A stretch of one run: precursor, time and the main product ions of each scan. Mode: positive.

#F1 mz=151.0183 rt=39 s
# 10-100%
66.0183	68.9815	69.9807	82.0139	86.9922	96.9849	110.0085	128.0186
# 0-10%
88.9881	130.0109

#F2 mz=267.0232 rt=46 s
# 10-100%
98.9748	116.9849	124.9902	131.0002	143.0034	158.9944	161.0125	221.0347
# 0-10%
128.9883	154.9999

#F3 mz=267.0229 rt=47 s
# 10-100%
98.9753	124.9908	131.0012	143.0002	155.0032	158.9988	161.0124	221.0317
# 0-10%
116.9899	128.9831

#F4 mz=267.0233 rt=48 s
# 10-100%
98.9752	124.9897	155.0019	158.9968	161.0168	221.0334
# 0-10%
116.9844	122.0677	131.0014	179.0218

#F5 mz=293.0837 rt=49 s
# 10-100%
147.0334	156.0384	171.0414	193.0565	202.0589
# 0-10%
111.0218	120.0256	129.0264	141.0320	162.0373

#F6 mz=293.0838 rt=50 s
# 10-100%
147.0299	156.0384	171.0433	193.0521	202.0601
# 0-10%
111.0211	120.0252	129.0295	141.0312	184.0522

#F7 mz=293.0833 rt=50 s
# 10-100%
156.0351	171.0428	184.0449	193.0561	202.0592
# 0-10%
111.0206	120.0244	141.0289	147.0315	162.0360

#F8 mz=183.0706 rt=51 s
# 10-100%
69.0336	81.0319	83.0482	85.0275	99.0446
# 0-10%
57.0368	73.0289	87.0427	111.0572	164.0665

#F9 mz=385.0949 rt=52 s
# 10-100%
202.0593	205.0688
# 0-10%
124.0464	145.0491	165.0567	185.0699	201.0714	203.0489	281.0568	281.1031

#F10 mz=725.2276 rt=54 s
# 10-100%
165.0552	183.0636	184.0672	201.0741	267.0829
# 0-10%
123.0444	166.0587	167.0751	327.1026	345.1254

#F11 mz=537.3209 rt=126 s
# 10-100%
161.0954	163.0409	233.1539	234.1617	251.1624	252.1639	252.1949	269.1798
# 0-10%
149.1012	215.1510

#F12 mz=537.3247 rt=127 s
# 10-100%
163.0404	233.1534	251.1629	269.1757
# 0-10%
161.0967	181.0578	215.1441	234.1624	252.1697	270.1793

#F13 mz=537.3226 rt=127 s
# 10-100%
161.0919	215.1433	233.1544	234.1599	251.1635	252.1672	269.1749
# 0-10%
163.0392	205.1570	253.1661

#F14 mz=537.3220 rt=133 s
# 10-100%
233.1537	234.1566	251.1646	252.1703	269.1761
# 0-10%
121.1006	161.0947	173.1044	215.1434	270.1760

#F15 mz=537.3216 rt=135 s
# 10-100%
161.0958	233.1543	234.1574	251.1646	269.1744
# 0-10%
121.1016	215.1437	252.1674	270.1741

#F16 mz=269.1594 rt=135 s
# 10-100%
107.0851	109.0647	121.1016	135.0805	145.1018	161.0961	173.0953	175.1094	215.1449	233.1521

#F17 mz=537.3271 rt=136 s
# 10-100%
233.1538	251.1637	252.1672	269.1746
# 0-10%
161.0957	175.1093	215.1435	234.1564	270.1787

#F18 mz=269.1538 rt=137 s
# 10-100%
95.0861	107.0854	121.1024	135.0812	145.1022	161.0953	173.0957	175.1136	215.1414	233.1569

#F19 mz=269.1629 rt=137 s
# 10-100%
95.0858	107.0846	109.0649	121.1006	135.0811	151.0733	161.0955	173.0967	215.1445	233.1524

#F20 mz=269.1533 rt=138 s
# 10-100%
107.0845	109.0641	121.1004	135.0807	149.0948	161.0964	173.0958	173.1282	215.1431	233.1525

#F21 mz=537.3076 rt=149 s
# 10-100%
233.1535	234.1565	251.1644	269.1725
# 0-10%
161.0955	177.0957	215.1414	235.2055	252.1649	270.1790

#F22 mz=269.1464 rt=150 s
# 10-100%
107.0852	109.0658	121.1022	135.0789	145.1015	151.0750	161.0957	173.0965	215.1422	233.1509

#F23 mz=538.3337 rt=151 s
# 10-100%
161.0954	233.1519	234.1602	251.1648	269.1764
# 0-10%
121.0990	205.1547	215.1437	252.1660	270.1720

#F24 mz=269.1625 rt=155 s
# 10-100%
121.1014	135.0813	139.0744	145.1017	161.0954	173.0932	173.1330	175.1096	177.0899	215.1408

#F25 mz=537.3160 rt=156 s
# 10-100%
161.0971	233.1536	234.1566	251.1647	252.1660	269.1779
# 0-10%
175.1103	205.1559	215.1431	270.1794

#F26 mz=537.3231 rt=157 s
# 10-100%
161.0992	233.1540	234.1592	251.1644	252.1680	269.1736
# 0-10%
121.1047	175.1127	215.1415	270.1794

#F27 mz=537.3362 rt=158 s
# 10-100%
233.1531	234.1563	251.1647	252.1654	269.1710
# 0-10%
161.0985	173.0996	175.1166	215.1436	270.1780

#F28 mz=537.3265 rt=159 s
# 10-100%
161.0957	233.1537	234.1591	251.1648	269.1750
# 0-10%
121.1000	175.1140	215.1479	252.1699	270.1846

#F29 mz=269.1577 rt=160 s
# 10-100%
107.0846	109.0639	121.0993	135.0795	145.1013	161.0954	173.0968	187.1471	215.1494	233.1521

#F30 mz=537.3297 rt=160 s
# 10-100%
233.1547	234.1572	251.1646	252.1674	269.1764
# 0-10%
121.0994	161.0956	215.1427	233.2574	270.1815

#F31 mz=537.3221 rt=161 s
# 10-100%
233.1532	234.1578	251.1634	252.1663	269.1745
# 0-10%
121.1003	161.0952	215.1444	235.1608	270.1778

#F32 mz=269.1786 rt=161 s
# 10-100%
107.0858	109.0660	121.1023	133.1003	135.0783	145.1025	149.0945	161.0964	173.0956	175.1142

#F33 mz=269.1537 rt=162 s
# 10-100%
107.0871	109.0636	121.1012	135.0820	145.1003	149.0977	161.0952	173.0964	175.1109	215.1430

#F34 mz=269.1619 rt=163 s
# 10-100%
95.0845	107.0854	109.0640	121.1010	135.0801	161.0954	173.0962	173.1331	175.1140	215.1411

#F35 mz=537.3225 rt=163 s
# 10-100%
161.0946	233.1542	234.1562	251.1654	252.1653	269.1756
# 0-10%
121.1012	175.1093	215.1430	270.1793

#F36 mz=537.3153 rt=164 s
# 10-100%
161.0954	233.1538	234.1568	251.1640	252.1689	269.1737
# 0-10%
175.1095	215.1456	270.1773

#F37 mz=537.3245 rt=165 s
# 10-100%
161.0983	233.1542	234.1561	251.1648	252.1659	269.1740
# 0-10%
175.1121	215.1457	270.1781

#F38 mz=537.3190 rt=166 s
# 10-100%
233.1538	234.1568	251.1639	269.1765
# 0-10%
121.1022	161.0947	175.1127	215.1441	252.1675	270.1773

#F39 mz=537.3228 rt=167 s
# 10-100%
161.0948	233.1533	234.1581	251.1635	252.1675	269.1739
# 0-10%
175.1107	215.1422	270.1805

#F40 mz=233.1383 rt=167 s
# 10-100%
109.0629	119.0846	121.1021	131.0858	135.0801	145.0991	146.0716	161.0973	177.0908	191.1076

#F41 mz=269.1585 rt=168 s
# 10-100%
95.0861	107.0875	121.1025	135.0807	145.1022	161.0961	173.0966	175.1121	177.0889	215.1429

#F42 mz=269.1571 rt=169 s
# 10-100%
95.0853	107.0864	121.1001	135.0793	145.1004	161.0956	173.0963	175.1095	215.1448	233.1537

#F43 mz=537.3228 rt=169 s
# 10-100%
161.0947	233.1530	234.1571	251.1644	252.1656	269.1754
# 0-10%
175.1092	215.1437	235.1596	270.1772

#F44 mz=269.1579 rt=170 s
# 10-100%
95.0849	109.0639	121.0994	135.0802	145.1005	161.0963	173.0968	173.1301	175.1112	215.1403

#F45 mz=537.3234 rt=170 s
# 10-100%
161.0948	233.1536	234.1576	251.1640	252.1645	269.1751
# 0-10%
215.1426	270.1755

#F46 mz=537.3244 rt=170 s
# 10-100%
161.0970	233.1535	234.1572	251.1648	252.1680	269.1748
# 0-10%
175.1122	215.1428	270.1769

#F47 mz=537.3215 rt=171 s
# 10-100%
233.1528	234.1575	251.1642	252.1675	269.1754
# 0-10%
121.1027	161.0964	215.1424	270.1789

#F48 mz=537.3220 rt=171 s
# 10-100%
233.1541	234.1586	251.1640	252.1675	269.1745
# 0-10%
121.1006	161.0968	215.1436	270.1775

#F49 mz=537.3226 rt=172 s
# 10-100%
161.0959	233.1533	234.1562	251.1644	252.1673	269.1731
# 0-10%
121.1022	175.1116	215.1429	270.1756

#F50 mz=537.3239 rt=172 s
# 10-100%
233.1534	234.1566	251.1639	252.1672	269.1747
# 0-10%
121.0994	161.0966	175.1109	215.1433	270.1807

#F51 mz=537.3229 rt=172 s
# 10-100%
161.0950	233.1537	234.1565	251.1645	252.1663	269.1756
# 0-10%
121.1015	175.1107	215.1417	270.1787

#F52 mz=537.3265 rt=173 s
# 10-100%
161.0967	233.1533	234.1597	251.1645	269.1745
# 0-10%
121.1012	175.1131	215.1415	252.1679	270.1810

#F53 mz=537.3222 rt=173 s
# 10-100%
233.1542	234.1580	251.1650	269.1755
# 0-10%
121.1006	161.0964	215.1425	252.1689	270.1770

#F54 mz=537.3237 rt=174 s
# 10-100%
233.1539	234.1578	251.1645	269.1756
# 0-10%
121.1014	161.0952	175.1144	215.1398	252.1681	270.1772

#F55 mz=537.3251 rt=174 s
# 10-100%
161.0959	233.1540	234.1576	251.1647	252.1683	269.1747
# 0-10%
175.1103	215.1433	270.1784

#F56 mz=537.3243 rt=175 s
# 10-100%
233.1535	234.1564	251.1648	269.1742
# 0-10%
121.1004	161.0961	175.1115	215.1439	252.1666	270.1824

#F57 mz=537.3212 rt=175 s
# 10-100%
161.0965	233.1533	234.1578	251.1646	252.1680	269.1745
# 0-10%
121.1009	175.1100	215.1446	270.1762

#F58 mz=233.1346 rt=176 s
# 10-100%
105.0687	109.0656	121.0992	123.0791	135.0808	145.1041	149.0971	161.0959	173.0936	173.1324

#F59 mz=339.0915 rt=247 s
# 10-100%
119.0487	147.0437	148.0461
# 0-10%
91.0541	111.0439

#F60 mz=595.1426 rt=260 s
# 10-100%
355.0790	421.1037	439.1018	457.1112	475.1193	499.1169	541.1205	559.1350	560.1589	577.1669

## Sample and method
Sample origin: Eremophila scoparia
MS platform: micrOTOF-Q II
Preparation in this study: Leaf material extracted (weight normalised), 50% acetonitrile extract, LC-MS/MS on micrOTOF-Q II, used for feature-based molecular networking.
Phylogenetic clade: h3
Material: leaf extract
Setting: eremean
Dataset: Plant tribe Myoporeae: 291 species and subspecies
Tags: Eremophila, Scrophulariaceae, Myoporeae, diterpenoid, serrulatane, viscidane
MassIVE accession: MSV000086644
